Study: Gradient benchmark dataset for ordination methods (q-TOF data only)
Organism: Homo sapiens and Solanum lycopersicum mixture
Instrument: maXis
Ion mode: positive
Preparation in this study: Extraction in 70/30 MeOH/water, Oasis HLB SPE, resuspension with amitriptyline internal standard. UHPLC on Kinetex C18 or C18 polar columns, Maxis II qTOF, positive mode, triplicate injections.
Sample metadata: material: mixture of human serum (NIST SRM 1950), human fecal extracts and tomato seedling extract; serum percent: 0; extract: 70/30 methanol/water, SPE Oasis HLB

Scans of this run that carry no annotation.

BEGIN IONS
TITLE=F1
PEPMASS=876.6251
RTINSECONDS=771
262.2526 100
516.4785 34
534.4853 22
263.2596 14
280.2627 12
272.2556 12
518.4891 9
250.2525 8
517.4868 7
95.0877 7
145.0544 7
535.5063 6
312.2503 5
536.4865 5
245.2309 5
858.5917 5
597.4715 4
182.1951 4
END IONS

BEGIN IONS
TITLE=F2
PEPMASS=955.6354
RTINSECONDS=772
699.3522 100
793.5109 32
276.1806 32
898.5999 32
END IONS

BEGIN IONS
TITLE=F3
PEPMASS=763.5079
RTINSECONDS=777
184.0737 100
763.4977 53
651.4564 20
497.3090 12
185.0786 12
507.2514 9
105.0745 8
275.1984 6
311.2514 5
498.3076 5
419.0360 5
649.4570 5
667.4764 5
466.3654 4
519.4077 4
761.4585 4
585.4498 4
761.5888 4
END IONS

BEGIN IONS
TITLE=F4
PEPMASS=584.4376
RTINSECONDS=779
221.1552 100
145.1022 88
504.3552 81
165.0923 57
352.2396 55
159.1179 52
157.1046 48
119.0867 45
203.1447 43
197.1337 42
171.1169 42
133.1018 39
185.1327 37
365.2448 35
173.1335 35
491.3541 34
558.0168 34
143.0848 31
END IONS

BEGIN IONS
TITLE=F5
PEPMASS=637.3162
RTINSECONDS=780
559.2684 100
619.2943 58
560.2688 48
587.2681 28
620.2978 23
577.2847 14
503.2426 12
597.4116 10
591.2685 9
588.2766 8
459.2177 8
561.2600 8
605.2702 8
550.3092 7
578.2941 7
550.2681 6
407.2250 6
460.2166 6
END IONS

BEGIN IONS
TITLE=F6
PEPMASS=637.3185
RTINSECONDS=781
559.2695 100
619.2900 57
560.2739 44
587.2613 28
620.2946 23
588.2675 10
503.2415 8
549.2861 7
459.2164 7
473.2283 6
621.2966 6
531.2399 5
561.2793 4
550.2923 4
578.2899 4
577.2824 4
515.2386 4
504.2408 3
END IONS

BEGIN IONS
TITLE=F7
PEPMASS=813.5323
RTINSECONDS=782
184.0740 100
535.2817 11
519.2893 11
185.0801 7
520.3035 5
521.3041 4
613.4872 4
231.2119 3
125.0072 2
522.3063 2
91.0403 2
368.2090 2
END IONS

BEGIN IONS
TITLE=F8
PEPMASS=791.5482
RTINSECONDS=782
335.2584 100
184.0741 79
336.2608 20
351.2532 20
179.1444 18
277.2183 16
611.4674 16
133.1021 14
185.0782 13
259.2021 11
612.4762 10
333.2401 9
107.0877 8
173.1370 8
261.2190 8
135.1189 7
278.2228 6
175.1512 6
END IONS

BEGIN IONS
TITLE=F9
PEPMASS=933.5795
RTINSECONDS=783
313.2717 100
589.4849 52
179.1437 42
655.3273 34
681.3464 22
277.2176 21
278.2225 20
590.4501 19
235.1669 17
771.5156 16
351.2537 16
314.2775 15
589.3312 15
305.9789 14
324.8068 13
END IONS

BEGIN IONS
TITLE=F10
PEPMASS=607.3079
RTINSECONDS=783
547.2701 100
548.2740 47
495.4019 18
460.2202 12
575.2598 9
461.2289 9
549.2736 8
496.4083 8
578.2488 8
313.2651 6
579.2815 6
519.2793 6
473.2244 5
505.2254 5
459.2210 5
520.2678 5
462.2372 5
459.2660 4
END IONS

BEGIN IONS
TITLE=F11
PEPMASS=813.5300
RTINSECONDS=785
184.0741 100
535.2892 52
519.2928 40
536.2913 15
520.2999 12
317.2109 8
521.3068 8
185.0730 7
537.2910 6
335.2502 5
811.5225 3
186.0841 3
611.4713 3
535.2343 3
651.4496 3
811.5801 3
351.2625 3
147.1170 3
END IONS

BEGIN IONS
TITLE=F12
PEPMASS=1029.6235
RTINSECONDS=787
629.2717 100
630.2767 34
631.2758 13
630.1975 4
632.2814 2
608.3033 2
607.2949 2
END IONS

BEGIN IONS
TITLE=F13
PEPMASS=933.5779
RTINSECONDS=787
681.3447 100
589.4851 82
313.2727 77
655.3343 76
277.2190 48
179.1419 42
590.4807 36
629.2755 24
657.3394 23
351.2509 23
682.3496 23
656.3319 23
347.1034 17
772.5033 17
630.2710 16
607.2953 15
683.3513 15
135.1203 14
END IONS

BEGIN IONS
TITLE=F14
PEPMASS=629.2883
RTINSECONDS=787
517.3885 100
134.9820 54
187.1516 48
520.4100 48
518.3560 45
207.1304 41
173.1323 41
183.1135 39
123.1187 38
145.1109 38
627.4351 37
519.4036 37
111.1188 35
121.0955 33
351.2623 33
159.1198 33
211.1499 32
275.2129 32
END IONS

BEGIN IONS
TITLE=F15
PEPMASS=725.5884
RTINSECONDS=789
184.0764 100
363.2926 68
627.4549 50
148.9958 44
123.1191 36
723.5128 33
665.5365 30
293.2137 29
597.4908 28
628.4570 24
155.0109 23
295.1344 23
107.0840 21
313.2756 21
END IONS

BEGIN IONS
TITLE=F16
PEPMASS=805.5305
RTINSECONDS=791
184.0744 100
549.2652 34
497.3088 32
335.2611 14
146.9812 11
185.0734 10
498.3123 10
643.4386 10
550.2657 9
239.2393 8
313.2670 7
195.1224 7
351.2572 6
551.2737 6
297.1012 6
353.1588 6
551.1212 6
622.5126 6
END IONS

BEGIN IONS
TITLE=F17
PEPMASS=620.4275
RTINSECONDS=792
540.0059 100
477.9885 41
558.0172 33
393.9709 23
475.9940 22
455.9866 19
413.9780 14
415.9733 12
331.9550 11
541.0075 10
351.9608 9
289.9449 7
457.9839 6
290.9270 5
353.9563 4
287.9484 4
269.9394 4
373.9625 4
END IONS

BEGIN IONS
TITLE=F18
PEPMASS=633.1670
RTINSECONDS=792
545.2563 100
605.2840 53
519.4037 43
357.0700 41
225.0439 40
355.0726 30
287.0077 28
573.2458 23
577.2831 22
227.0416 21
207.1378 21
563.2609 20
361.0264 19
281.1747 19
300.0626 19
358.0686 18
313.2743 18
224.0650 17
END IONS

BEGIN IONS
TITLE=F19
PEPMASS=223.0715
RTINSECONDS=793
191.0012 100
209.0142 85
155.9766 81
207.0316 73
177.9613 44
151.0233 42
214.9896 36
208.0368 33
192.9970 32
102.9488 28
210.0128 23
194.9962 22
169.0190 21
213.0161 21
176.1460 19
96.9414 19
END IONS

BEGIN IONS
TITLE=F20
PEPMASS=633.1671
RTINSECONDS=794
545.2567 100
605.2736 56
277.1840 55
357.0700 55
137.0609 37
573.2458 35
301.0631 34
356.0732 33
225.0496 32
519.3981 31
299.0629 28
300.0625 25
563.2753 24
286.0121 23
355.0639 23
223.0650 23
227.0420 23
337.2768 21
END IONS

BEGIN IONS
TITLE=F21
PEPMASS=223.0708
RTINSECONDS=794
209.0123 100
191.0024 76
207.0314 67
169.0350 65
192.9996 30
210.0129 29
114.9454 24
96.9356 20
155.0224 19
192.0018 18
208.0348 18
137.9713 17
195.0034 16
132.9575 15
214.9889 15
141.9349 15
153.9813 14
151.0262 14
END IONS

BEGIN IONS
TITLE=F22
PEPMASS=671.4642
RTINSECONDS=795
335.1838 100
391.2072 55
336.1877 22
392.2117 8
669.4591 7
337.1914 6
277.1808 5
337.2756 5
333.2100 5
668.4581 4
669.4149 4
249.1868 4
313.2715 4
END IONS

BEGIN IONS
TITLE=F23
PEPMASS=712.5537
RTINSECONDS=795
260.2386 100
261.2428 33
278.2487 16
248.2347 14
532.4689 11
231.2097 10
599.5034 9
243.2143 8
514.4582 6
272.2627 6
94.0695 6
515.4678 5
694.5219 5
263.2353 5
502.4606 5
232.2101 5
337.2727 4
108.0843 4
END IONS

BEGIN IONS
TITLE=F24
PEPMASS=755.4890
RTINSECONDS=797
184.0746 100
491.2626 28
629.4363 15
505.2841 14
307.2265 6
492.2651 6
243.0832 6
121.1007 5
506.2818 5
493.2522 4
306.2780 4
627.4586 4
531.4011 4
344.2928 4
107.0833 4
335.1811 4
185.0770 3
630.4398 3
END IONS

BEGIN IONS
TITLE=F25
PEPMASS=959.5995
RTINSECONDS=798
681.3485 100
682.3414 48
797.5095 30
798.5061 13
595.4758 12
596.4684 11
END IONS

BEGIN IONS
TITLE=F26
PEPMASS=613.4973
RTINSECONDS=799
335.2584 100
261.2239 100
135.1178 61
149.1333 52
133.0996 45
173.1338 43
109.1017 43
159.1181 42
147.1175 41
121.1027 40
161.1342 39
595.4744 38
107.0865 38
259.2100 36
213.1660 34
145.1024 33
337.2750 33
333.2410 31
END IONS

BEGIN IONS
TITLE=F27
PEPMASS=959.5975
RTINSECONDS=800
681.3453 100
682.3468 34
797.5175 10
335.2552 10
798.5270 9
683.3526 8
681.2625 7
336.2581 6
519.2931 6
END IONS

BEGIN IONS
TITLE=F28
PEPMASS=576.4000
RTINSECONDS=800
537.3015 100
403.2090 47
459.2686 36
515.3314 31
404.2042 29
537.2501 25
202.1711 24
538.3187 24
139.1158 21
558.4202 20
133.0939 19
END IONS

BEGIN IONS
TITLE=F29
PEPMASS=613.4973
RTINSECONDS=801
335.2589 100
261.2221 73
259.2069 49
173.1333 47
595.4713 47
337.2741 45
133.1024 45
147.1180 41
121.1026 41
159.1176 38
135.1179 36
145.1016 33
109.1020 33
119.0868 30
149.1348 29
131.0867 29
161.1337 28
95.0864 27
END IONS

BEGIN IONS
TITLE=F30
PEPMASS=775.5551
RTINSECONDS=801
335.2578 100
336.2615 23
261.2230 21
613.4819 15
337.2719 11
133.1013 10
135.1175 9
259.2068 8
614.4863 8
149.1344 7
147.1178 7
145.1021 6
369.2408 6
243.2111 6
173.1339 6
159.1195 6
121.1016 5
163.1486 5
END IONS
